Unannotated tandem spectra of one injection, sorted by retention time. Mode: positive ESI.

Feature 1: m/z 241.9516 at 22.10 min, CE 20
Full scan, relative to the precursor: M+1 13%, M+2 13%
[
[45.032,849]
[136.182,225]
[154.920,250]
[208.997,999]
]

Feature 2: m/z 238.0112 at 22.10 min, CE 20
[
[45.035,999]
[55.934,450]
[56.942,505]
[73.946,362]
[99.045,99]
[109.100,395]
[115.953,351]
[119.459,99]
[160.951,538]
[177.109,406]
]

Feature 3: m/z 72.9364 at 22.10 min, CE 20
[
[55.934,999]
]

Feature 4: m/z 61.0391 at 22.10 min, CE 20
[
[59.118,999]
]

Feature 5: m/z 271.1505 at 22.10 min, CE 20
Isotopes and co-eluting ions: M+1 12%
[
[43.055,999]
[43.060,207]
[45.031,706]
[45.040,241]
[133.908,603]
[150.913,413]
[150.936,551]
[181.136,637]
[186.962,276]
[254.244,810]
]

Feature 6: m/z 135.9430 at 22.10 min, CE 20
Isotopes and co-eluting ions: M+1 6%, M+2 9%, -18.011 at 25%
[
[65.267,999]
[69.923,999]
[96.963,999]
]

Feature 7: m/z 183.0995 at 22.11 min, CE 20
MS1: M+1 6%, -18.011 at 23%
[
[43.018,779]
[72.080,999]
]

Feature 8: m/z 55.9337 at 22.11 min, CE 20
[
[51.003,19]
[53.938,89]
[55.934,999]
]

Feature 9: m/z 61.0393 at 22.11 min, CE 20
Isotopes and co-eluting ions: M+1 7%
[
[42.923,999]
[44.916,999]
]

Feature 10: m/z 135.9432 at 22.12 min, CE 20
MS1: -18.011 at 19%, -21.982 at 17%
[
[40.517,136]
[51.022,848]
[62.989,999]
[94.677,136]
[96.249,136]
[100.451,136]
]

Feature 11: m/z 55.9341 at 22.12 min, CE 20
[
[55.934,999]
]

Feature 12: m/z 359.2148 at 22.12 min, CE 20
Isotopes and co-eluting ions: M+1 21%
[
[44.013,999]
[61.039,396]
[67.053,982]
[199.989,155]
[211.942,603]
[222.003,155]
[245.960,792]
[275.959,551]
[306.163,155]
]

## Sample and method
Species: Homo sapiens
Acquired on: Bruker TIMS tof MS
Study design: Evaluates filter aided sample preparation (FASP) as a way to isolate both protein and metabolite fractions from one urine sample. Metabolite profiles of FASP filtrate and FASP residue (concentrate) are compared with untreated raw urine by LC-MS.
Sample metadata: material: urine; extract: FASP residue (concentrate); chromatography: Reversed phase; Bruker Intensity Solo 1.8 C18-2 (2.1 × 100 mm 1.8 μm 90 Å)
Study: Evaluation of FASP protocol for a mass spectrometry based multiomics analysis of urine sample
